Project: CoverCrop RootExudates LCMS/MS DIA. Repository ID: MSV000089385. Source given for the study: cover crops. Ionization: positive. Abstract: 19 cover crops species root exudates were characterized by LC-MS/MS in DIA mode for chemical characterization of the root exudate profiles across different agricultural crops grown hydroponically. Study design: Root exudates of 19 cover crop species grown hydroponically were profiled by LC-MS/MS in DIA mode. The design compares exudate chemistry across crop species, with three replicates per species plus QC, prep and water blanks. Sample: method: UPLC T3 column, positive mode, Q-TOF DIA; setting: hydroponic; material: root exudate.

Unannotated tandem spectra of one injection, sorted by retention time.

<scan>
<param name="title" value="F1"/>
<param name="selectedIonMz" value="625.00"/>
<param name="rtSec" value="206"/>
<masses>349.1836 311.0317 213.0470 247.0338 84.9601 531.1691 279.0942 394.2307 221.0808 127.0396 201.0475 206.1182 159.0654 307.1029</masses>
<heights>100 69 52 44 38 30 26 23 22 22 22 21 16 15</heights>
</scan>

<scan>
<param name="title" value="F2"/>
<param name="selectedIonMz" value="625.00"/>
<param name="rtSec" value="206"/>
<masses>311.0316 213.0465 247.0343 349.1837 84.9595 531.1691 394.2318 221.0816 279.0944 323.1966 201.0468 127.0400 206.1187 166.0309</masses>
<heights>100 72 66 44 38 36 29 27 26 24 24 24 21 19</heights>
</scan>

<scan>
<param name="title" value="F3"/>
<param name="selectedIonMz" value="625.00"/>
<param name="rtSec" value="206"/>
<masses>311.0316 213.0462 247.0337 84.9597 221.0803 531.1689 394.2301 201.0475 230.9821 279.0931 206.1177 166.0305 375.0307 127.0397</masses>
<heights>100 72 71 30 28 26 22 22 20 20 19 18 17 17</heights>
</scan>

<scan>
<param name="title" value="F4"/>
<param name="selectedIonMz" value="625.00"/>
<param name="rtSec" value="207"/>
<masses>311.0319 213.0462 247.0338 221.0814 84.9601 394.2312 166.0305 279.0947 230.9833 104.0474 201.0468 166.9835 531.1688 206.1194</masses>
<heights>100 72 59 27 23 22 19 18 18 17 17 17 16 16</heights>
</scan>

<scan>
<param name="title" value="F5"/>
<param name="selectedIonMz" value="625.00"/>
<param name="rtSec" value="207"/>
<masses>311.0324 213.0464 247.0339 84.9599 221.0817 394.2323 166.0308 279.0936 206.1179 201.0471 375.0311 230.9812 127.0388 104.0481</masses>
<heights>100 69 65 24 24 23 19 19 17 17 16 15 15 15</heights>
</scan>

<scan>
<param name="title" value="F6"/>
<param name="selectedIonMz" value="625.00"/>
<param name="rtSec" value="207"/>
<masses>311.0319 213.0466 247.0338 394.2308 84.9597 221.0815 201.0466 279.0941 166.0302 206.1182 104.0470 230.9819 166.9840 127.0391</masses>
<heights>100 67 61 29 27 26 21 21 17 17 16 15 15 13</heights>
</scan>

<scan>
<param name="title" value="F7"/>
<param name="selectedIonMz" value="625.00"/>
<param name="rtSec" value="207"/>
<masses>311.0319 213.0460 247.0331 394.2305 84.9601 201.0471 279.0931 206.1182 221.0812 127.0392 532.2391 263.1031 506.3329 249.0868</masses>
<heights>100 65 61 50 48 30 29 28 27 26 25 20 18 18</heights>
</scan>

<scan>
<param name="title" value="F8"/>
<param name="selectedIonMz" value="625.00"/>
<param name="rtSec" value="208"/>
<masses>394.2318 311.0315 84.9599 247.0352 213.0469 279.0940 201.0485 127.0396 532.2416 506.3320 206.1190 307.1032 263.1028 392.2151</masses>
<heights>100 82 73 59 54 50 49 41 39 37 37 29 27 23</heights>
</scan>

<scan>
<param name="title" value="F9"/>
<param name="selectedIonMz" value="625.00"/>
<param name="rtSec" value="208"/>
<masses>394.2314 84.9601 201.0473 311.0319 279.0940 506.3304 127.0397 218.1546 532.2404 206.1181 249.0876 263.1027 275.1477 307.1028</masses>
<heights>100 76 45 41 41 41 40 37 34 30 30 29 25 24</heights>
</scan>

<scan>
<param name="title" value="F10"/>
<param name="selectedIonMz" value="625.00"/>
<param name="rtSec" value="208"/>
<masses>394.2310 84.9598 279.0936 201.0468 506.3319 127.0391 218.1536 532.2388 275.1451 263.1041 206.1172 307.1028 195.0647 145.0498</masses>
<heights>100 66 54 53 50 40 39 39 32 30 27 26 25 25</heights>
</scan>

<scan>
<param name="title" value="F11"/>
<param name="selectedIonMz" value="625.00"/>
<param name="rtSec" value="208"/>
<masses>394.2309 84.9595 201.0463 506.3303 279.0922 218.1544 195.0655 275.1458 532.2397 127.0396 263.1033 477.1593 206.1181 145.0494</masses>
<heights>100 63 52 49 43 40 38 34 33 32 25 23 22 22</heights>
</scan>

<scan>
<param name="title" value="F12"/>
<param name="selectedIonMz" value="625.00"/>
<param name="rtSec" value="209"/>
<masses>394.2313 506.3315 84.9599 532.2394 201.0476 279.0938 195.0657 218.1539 127.0390 263.1048 275.1459 307.1051 206.1187 145.0505</masses>
<heights>100 56 55 40 40 37 37 36 31 26 26 22 21 20</heights>
</scan>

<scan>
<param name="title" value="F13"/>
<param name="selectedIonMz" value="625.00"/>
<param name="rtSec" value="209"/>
<masses>394.2312 506.3322 84.9599 532.2393 201.0468 279.0930 127.0392 195.0662 218.1545 263.1029 307.1028 107.0599 249.0888 407.1878</masses>
<heights>100 64 54 47 34 33 28 27 25 24 21 20 20 19</heights>
</scan>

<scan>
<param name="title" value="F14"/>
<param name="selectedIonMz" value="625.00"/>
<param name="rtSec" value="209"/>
<masses>394.2316 532.2393 506.3313 84.9596 279.0939 201.0472 127.0399 107.0593 263.1029 395.2337 307.1038 249.0879 195.0656 303.1419</masses>
<heights>100 56 52 39 33 32 28 19 19 16 16 16 16 15</heights>
</scan>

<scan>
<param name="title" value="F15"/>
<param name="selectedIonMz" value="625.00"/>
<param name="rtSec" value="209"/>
<masses>394.2314 532.2396 506.3322 84.9601 201.0465 279.0944 107.0608 127.0397 395.2339 249.0882 407.1902 263.1035 303.1425 189.1383</masses>
<heights>100 50 41 34 23 21 19 19 18 17 13 13 11 11</heights>
</scan>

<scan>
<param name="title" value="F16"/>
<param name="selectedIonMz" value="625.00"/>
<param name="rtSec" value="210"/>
<masses>394.2306 532.2385 506.3310 84.9600 279.0935 395.2353 201.0471 407.1899 127.0396 249.0874 107.0602 533.2421 263.1021 114.0920</masses>
<heights>100 46 38 26 20 18 16 13 13 12 11 10 10 10</heights>
</scan>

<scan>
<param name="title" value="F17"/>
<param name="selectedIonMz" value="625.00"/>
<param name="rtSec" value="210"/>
<masses>394.2314 532.2393 506.3317 84.9599 395.2343 279.0945 201.0469 407.1902 127.0390 533.2432 263.1029 307.1038 249.0872 114.0919</masses>
<heights>100 36 34 21 18 18 17 15 12 10 10 9 9 9</heights>
</scan>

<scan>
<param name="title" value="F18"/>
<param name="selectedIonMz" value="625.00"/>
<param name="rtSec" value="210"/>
<masses>394.2318 506.3321 532.2391 84.9597 201.0476 395.2347 407.1914 279.0946 127.0391 263.1033 114.0920 307.1026 303.1411 266.1849</masses>
<heights>100 36 29 24 18 17 16 16 16 12 9 8 8 8</heights>
</scan>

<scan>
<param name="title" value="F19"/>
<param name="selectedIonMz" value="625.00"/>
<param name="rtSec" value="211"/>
<masses>394.2316 506.3316 84.9599 407.1904 279.0950 532.2406 201.0480 263.1020 395.2355 127.0397 307.1035 409.1856 507.3347 289.1617</masses>
<heights>100 46 31 26 22 22 20 20 19 17 13 12 11 11</heights>
</scan>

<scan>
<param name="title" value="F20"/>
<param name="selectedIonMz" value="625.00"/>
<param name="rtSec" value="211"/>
<masses>394.2310 506.3318 84.9601 407.1904 263.1027 279.0940 201.0486 127.0403 409.1883 395.2358 319.1726 407.2626 145.0511 532.2412</masses>
<heights>100 60 37 34 29 28 24 20 20 19 16 16 14 14</heights>
</scan>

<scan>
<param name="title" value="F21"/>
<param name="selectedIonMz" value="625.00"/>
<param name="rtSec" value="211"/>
<masses>394.2317 506.3309 84.9601 407.1899 263.1029 279.0941 201.0468 409.1873 407.2634 127.0392 395.2344 303.1437 421.1699 319.1735</masses>
<heights>100 58 40 39 31 24 23 22 21 20 16 15 15 15</heights>
</scan>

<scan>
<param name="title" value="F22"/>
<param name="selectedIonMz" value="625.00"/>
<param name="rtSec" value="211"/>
<masses>394.2308 506.3317 407.1893 84.9599 263.1029 279.0931 201.0475 127.0398 409.1844 407.2628 319.1725 195.0662 303.1418 307.1039</masses>
<heights>100 67 51 44 43 31 30 27 22 22 21 19 19 18</heights>
</scan>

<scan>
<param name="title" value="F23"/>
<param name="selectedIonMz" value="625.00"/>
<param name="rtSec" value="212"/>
<masses>394.2314 506.3311 407.1887 84.9603 263.1025 201.0471 279.0934 409.1858 127.0389 195.0666 303.1410 319.1725 395.2341 407.2638</masses>
<heights>100 56 52 45 40 29 29 27 25 21 20 19 17 17</heights>
</scan>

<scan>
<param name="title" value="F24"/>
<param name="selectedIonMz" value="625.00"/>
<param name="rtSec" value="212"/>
<masses>394.2307 506.3319 407.1896 84.9599 263.1030 201.0475 279.0942 409.1850 303.1417 195.0666 395.2350 127.0391 319.1725 289.1619</masses>
<heights>100 74 62 49 42 39 35 30 29 22 22 21 19 18</heights>
</scan>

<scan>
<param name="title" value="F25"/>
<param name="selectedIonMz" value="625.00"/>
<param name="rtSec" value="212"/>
<masses>394.2306 506.3310 407.1877 84.9598 263.1027 201.0473 279.0924 303.1418 409.1855 127.0393 289.1614 195.0655 393.2082 215.1274</masses>
<heights>100 57 56 42 38 33 33 32 26 22 19 17 16 15</heights>
</scan>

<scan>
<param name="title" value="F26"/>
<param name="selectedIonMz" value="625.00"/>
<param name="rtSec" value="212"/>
<masses>394.2312 407.1894 506.3326 84.9600 263.1033 279.0945 201.0481 303.1416 289.1632 409.1852 287.1106 127.0389 215.1263 395.2337</masses>
<heights>100 62 58 44 42 35 30 29 28 25 20 20 17 17</heights>
</scan>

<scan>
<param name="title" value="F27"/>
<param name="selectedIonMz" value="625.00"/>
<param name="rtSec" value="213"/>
<masses>394.2305 407.1895 506.3317 84.9602 263.1034 289.1633 201.0477 279.0934 393.2097 303.1428 409.1836 395.2318 127.0392 145.0502</masses>
<heights>100 56 47 34 31 26 25 22 21 21 20 17 17 13</heights>
</scan>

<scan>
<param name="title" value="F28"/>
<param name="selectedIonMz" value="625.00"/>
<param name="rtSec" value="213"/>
<masses>394.2304 407.1884 506.3312 84.9601 263.1029 393.2090 395.2337 201.0474 289.1615 279.0946 409.1848 127.0388 303.1418 215.1257</masses>
<heights>100 46 42 31 26 20 19 19 19 19 18 12 11 11</heights>
</scan>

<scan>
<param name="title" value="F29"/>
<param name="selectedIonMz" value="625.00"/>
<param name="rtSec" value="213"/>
<masses>394.2305 407.1886 506.3313 393.2099 84.9602 395.2344 263.1035 409.1836 279.0944 201.0472 215.1282 127.0391 319.1712 307.1058</masses>
<heights>100 34 33 20 19 18 18 15 14 14 10 9 8 8</heights>
</scan>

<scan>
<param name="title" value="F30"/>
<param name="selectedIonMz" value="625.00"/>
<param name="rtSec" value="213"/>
<masses>394.2307 407.1893 506.3315 393.2083 395.2342 263.1027 84.9598 409.1847 279.0938 201.0482 127.0398 215.1252 319.1713 507.3350</masses>
<heights>100 34 32 25 19 18 17 16 13 12 10 9 9 7</heights>
</scan>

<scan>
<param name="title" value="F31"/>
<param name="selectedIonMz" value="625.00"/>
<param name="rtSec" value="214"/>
<masses>394.2300 407.1885 506.3305 393.2086 263.1039 84.9601 409.1844 395.2326 279.0942 201.0470 215.1251 127.0394 114.0915 507.3335</masses>
<heights>100 42 37 36 23 21 18 17 12 12 11 10 9 8</heights>
</scan>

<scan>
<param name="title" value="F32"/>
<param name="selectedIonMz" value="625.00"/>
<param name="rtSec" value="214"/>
<masses>394.2298 407.1889 393.2091 506.3300 263.1028 409.1837 84.9596 395.2332 215.1259 279.0945 127.0400 425.1543 201.0461 507.3354</masses>
<heights>100 64 60 53 35 29 23 17 16 13 12 12 11 11</heights>
</scan>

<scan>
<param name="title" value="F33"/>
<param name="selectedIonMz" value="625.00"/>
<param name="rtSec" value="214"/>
<masses>393.2090 394.2285 407.1884 506.3311 263.1028 409.1842 84.9596 215.1261 279.0943 395.2306 201.0465 425.1554 447.1393 203.0824</masses>
<heights>100 98 95 70 51 36 27 22 20 17 17 16 16 15</heights>
</scan>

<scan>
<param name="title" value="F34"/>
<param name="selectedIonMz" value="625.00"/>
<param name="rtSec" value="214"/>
<masses>393.2094 407.1884 394.2265 506.3315 263.1027 409.1843 84.9597 215.1266 245.0923 279.0935 447.1383 203.0814 201.0475 507.3338</masses>
<heights>100 82 56 53 42 29 17 16 15 14 14 13 13 12</heights>
</scan>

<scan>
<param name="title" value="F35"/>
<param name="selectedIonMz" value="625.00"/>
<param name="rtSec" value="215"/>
<masses>393.2094 407.1887 394.2253 506.3309 263.1029 409.1842 84.9599 279.0929 447.1390 201.0483 215.1260 408.1928 507.3336 245.0927</masses>
<heights>100 67 45 45 28 16 13 11 11 11 10 10 9 9</heights>
</scan>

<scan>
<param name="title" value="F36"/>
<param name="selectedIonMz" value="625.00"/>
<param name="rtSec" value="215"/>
<masses>393.2093 407.1885 394.2250 506.3309 263.1029 84.9598 409.1845 507.3332 201.0470 279.0937 245.0924 215.1257 408.1924 395.2312</masses>
<heights>100 45 41 40 19 11 9 9 8 7 6 6 6 6</heights>
</scan>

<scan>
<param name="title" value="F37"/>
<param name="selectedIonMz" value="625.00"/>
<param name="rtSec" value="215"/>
<masses>393.2091 506.3308 394.2241 407.1889 263.1014 507.3332 84.9597 279.0932 456.1845 395.2245 409.1841 201.0464 408.1935 127.0397</masses>
<heights>100 43 42 35 11 10 9 7 7 6 6 5 5 5</heights>
</scan>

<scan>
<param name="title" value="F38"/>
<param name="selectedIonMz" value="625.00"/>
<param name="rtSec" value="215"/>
<masses>393.2090 506.3311 394.2253 407.1885 507.3331 84.9602 395.2290 263.1030 456.1852 201.0473 279.0936 127.0397 409.1832 180.0812</masses>
<heights>100 49 48 27 12 8 8 8 7 6 5 4 4 4</heights>
</scan>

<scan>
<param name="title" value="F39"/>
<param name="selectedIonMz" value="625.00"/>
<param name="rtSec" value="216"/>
<masses>393.2089 506.3306 394.2247 407.1884 507.3336 395.2273 263.1030 84.9599 456.1833 201.0471 279.0926 180.0828 127.0395 258.1605</masses>
<heights>100 53 46 20 13 8 7 7 7 5 4 4 4 4</heights>
</scan>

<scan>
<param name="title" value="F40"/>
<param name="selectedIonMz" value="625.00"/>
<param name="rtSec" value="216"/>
<masses>393.2091 506.3307 394.2246 407.1888 507.3346 456.1839 263.1024 395.2291 84.9598 201.0470 279.0945 425.1578 407.2633 180.0815</masses>
<heights>100 52 43 15 13 9 8 7 7 5 5 4 3 3</heights>
</scan>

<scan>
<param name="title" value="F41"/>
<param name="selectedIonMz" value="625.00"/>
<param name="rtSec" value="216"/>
<masses>393.2094 506.3309 394.2234 407.1889 507.3343 456.1840 263.1023 84.9599 395.2263 279.0938 201.0471 127.0394 425.1569 407.2631</masses>
<heights>100 42 36 13 10 10 7 6 6 5 4 3 3 3</heights>
</scan>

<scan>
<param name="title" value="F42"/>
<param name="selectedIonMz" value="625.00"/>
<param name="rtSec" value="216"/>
<masses>393.2091 506.3308 394.2212 407.1885 456.1834 507.3342 263.1028 84.9596 395.2243 201.0466 279.0934 243.0786 215.1278 127.0390</masses>
<heights>100 35 30 13 12 8 7 6 5 4 3 3 3 3</heights>
</scan>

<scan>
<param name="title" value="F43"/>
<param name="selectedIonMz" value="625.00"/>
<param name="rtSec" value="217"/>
<masses>393.2093 506.3305 394.2196 456.1833 407.1891 507.3343 84.9599 263.1028 243.0775 201.0478 279.0929 395.2194 133.0869 127.0401</masses>
<heights>100 31 25 13 13 7 6 5 4 4 4 4 3 3</heights>
</scan>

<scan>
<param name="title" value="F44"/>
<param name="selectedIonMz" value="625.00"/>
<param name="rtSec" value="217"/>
<masses>393.2090 506.3307 394.2180 456.1829 407.1887 507.3338 84.9598 243.0779 201.0473 279.0932 457.1874 263.1030 133.0861 127.0396</masses>
<heights>100 38 24 17 14 9 6 4 4 4 3 3 3 3</heights>
</scan>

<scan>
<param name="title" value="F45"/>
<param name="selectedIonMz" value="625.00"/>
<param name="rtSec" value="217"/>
<masses>393.2091 506.3310 394.2187 456.1838 407.1885 507.3332 84.9598 201.0468 279.0943 457.1878 243.0764 395.2202 409.1829 133.0862</masses>
<heights>100 45 24 21 13 11 6 4 4 3 3 3 3 3</heights>
</scan>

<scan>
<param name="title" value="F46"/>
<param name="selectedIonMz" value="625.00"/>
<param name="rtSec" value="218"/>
<masses>393.2089 506.3306 394.2203 456.1834 407.1882 507.3331 84.9599 279.0940 201.0469 395.2230 457.1860 133.0859 272.1507 409.1839</masses>
<heights>100 46 28 23 11 11 6 4 4 4 4 3 3 2</heights>
</scan>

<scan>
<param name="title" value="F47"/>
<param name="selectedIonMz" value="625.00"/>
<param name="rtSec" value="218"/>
<masses>393.2094 506.3307 394.2222 456.1842 407.1886 507.3333 84.9595 395.2269 201.0475 279.0942 457.1869 133.0869 272.1517 127.0405</masses>
<heights>100 38 33 25 11 9 5 5 4 4 4 3 3 3</heights>
</scan>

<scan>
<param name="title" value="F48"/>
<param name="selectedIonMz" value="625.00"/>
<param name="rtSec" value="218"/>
<masses>393.2092 394.2217 506.3313 456.1838 407.1889 507.3334 395.2242 84.9599 457.1886 133.0863 184.0737 201.0475 409.1823 127.0401</masses>
<heights>100 31 22 22 11 5 5 4 4 3 3 3 3 2</heights>
</scan>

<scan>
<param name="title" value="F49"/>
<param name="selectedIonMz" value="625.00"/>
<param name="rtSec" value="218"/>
<masses>393.2090 394.2191 456.1837 506.3307 407.1885 395.2215 457.1886 409.1815 84.9598 393.4097 133.0853 507.3332 184.0736 349.1837</masses>
<heights>100 26 17 12 10 4 3 3 3 3 3 2 2 2</heights>
</scan>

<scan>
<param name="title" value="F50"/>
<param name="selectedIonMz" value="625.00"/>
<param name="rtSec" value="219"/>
<masses>393.2092 394.2173 456.1837 407.1884 506.3309 393.4101 395.2187 133.0858 409.1829 457.1867 84.9598 89.0593 184.0732 349.1847</masses>
<heights>100 22 14 9 7 3 3 3 3 3 2 2 2 2</heights>
</scan>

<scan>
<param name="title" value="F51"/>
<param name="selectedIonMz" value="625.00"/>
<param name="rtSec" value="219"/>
<masses>393.2094 394.2157 456.1839 407.1885 506.3307 393.4100 133.0860 395.2181 457.1876 409.1820 84.9603 89.0600 349.1840 272.1504</masses>
<heights>100 19 15 7 5 3 3 3 3 3 2 2 2 2</heights>
</scan>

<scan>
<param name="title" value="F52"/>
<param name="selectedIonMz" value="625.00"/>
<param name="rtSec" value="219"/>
<masses>393.2090 456.1837 394.2151 407.1889 506.3304 457.1870 84.9599 133.0864 393.4098 409.1812 395.2164 272.1497 89.0599 279.0935</masses>
<heights>100 21 19 7 6 4 3 3 3 3 3 2 2 2</heights>
</scan>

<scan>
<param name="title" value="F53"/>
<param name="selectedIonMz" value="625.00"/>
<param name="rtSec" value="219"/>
<masses>393.2094 456.1840 394.2142 506.3308 457.1877 407.1882 84.9597 272.1505 289.1629 201.0468 133.0856 279.0934 409.1846 395.2180</masses>
<heights>100 34 18 9 6 5 4 4 3 3 3 3 3 3</heights>
</scan>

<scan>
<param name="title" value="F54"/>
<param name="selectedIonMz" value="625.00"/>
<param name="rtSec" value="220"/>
<masses>393.2096 456.1838 506.3312 394.2151 457.1877 84.9598 289.1618 201.0463 272.1503 279.0935 407.1886 362.2416 507.3340 276.1212</masses>
<heights>100 66 17 17 12 8 7 7 6 6 6 4 4 4</heights>
</scan>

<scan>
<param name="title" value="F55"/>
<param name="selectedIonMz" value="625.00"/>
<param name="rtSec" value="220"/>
<masses>456.1840 393.2094 506.3311 457.1872 84.9597 394.2142 289.1622 201.0478 272.1494 279.0940 333.1528 362.2420 507.3347 127.0393</masses>
<heights>100 67 29 18 12 11 10 8 8 8 8 7 7 6</heights>
</scan>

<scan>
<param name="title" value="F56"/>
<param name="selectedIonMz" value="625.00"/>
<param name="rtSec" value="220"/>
<masses>456.1841 506.3307 393.2092 457.1877 84.9598 201.0471 289.1618 272.1499 333.1513 279.0924 507.3348 303.1416 276.1204 279.0062</masses>
<heights>100 29 29 18 12 11 11 10 10 9 7 7 5 5</heights>
</scan>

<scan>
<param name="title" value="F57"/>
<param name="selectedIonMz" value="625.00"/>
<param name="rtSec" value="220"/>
<masses>456.1840 506.3314 457.1875 84.9598 393.2091 289.1624 272.1497 333.1518 201.0473 279.0938 507.3345 279.0066 303.1422 276.1200</masses>
<heights>100 32 19 14 13 11 9 9 8 8 8 7 6 6</heights>
</scan>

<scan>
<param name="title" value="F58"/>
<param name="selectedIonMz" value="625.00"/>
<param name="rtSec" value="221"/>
<masses>456.1841 506.3310 457.1871 84.9599 289.1628 201.0477 279.0053 272.1498 343.0052 333.1526 279.0930 507.3338 393.2074 303.1419</masses>
<heights>100 30 18 14 12 10 8 8 8 7 7 7 6 6</heights>
</scan>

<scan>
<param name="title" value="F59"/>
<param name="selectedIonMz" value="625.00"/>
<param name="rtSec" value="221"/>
<masses>456.1836 506.3304 457.1882 289.1624 84.9602 279.0059 343.0040 201.0469 279.0930 272.1491 507.3348 276.1199 127.0402 303.1421</masses>
<heights>100 33 18 13 12 9 8 8 7 7 7 6 6 5</heights>
</scan>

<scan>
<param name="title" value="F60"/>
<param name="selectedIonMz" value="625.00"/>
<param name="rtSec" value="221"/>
<masses>456.1844 506.3315 457.1887 289.1623 84.9603 507.3347 201.0479 279.0065 272.1500 279.0934 343.0037 276.1219 493.3025 127.0399</masses>
<heights>100 42 19 16 13 9 9 9 8 8 7 7 6 5</heights>
</scan>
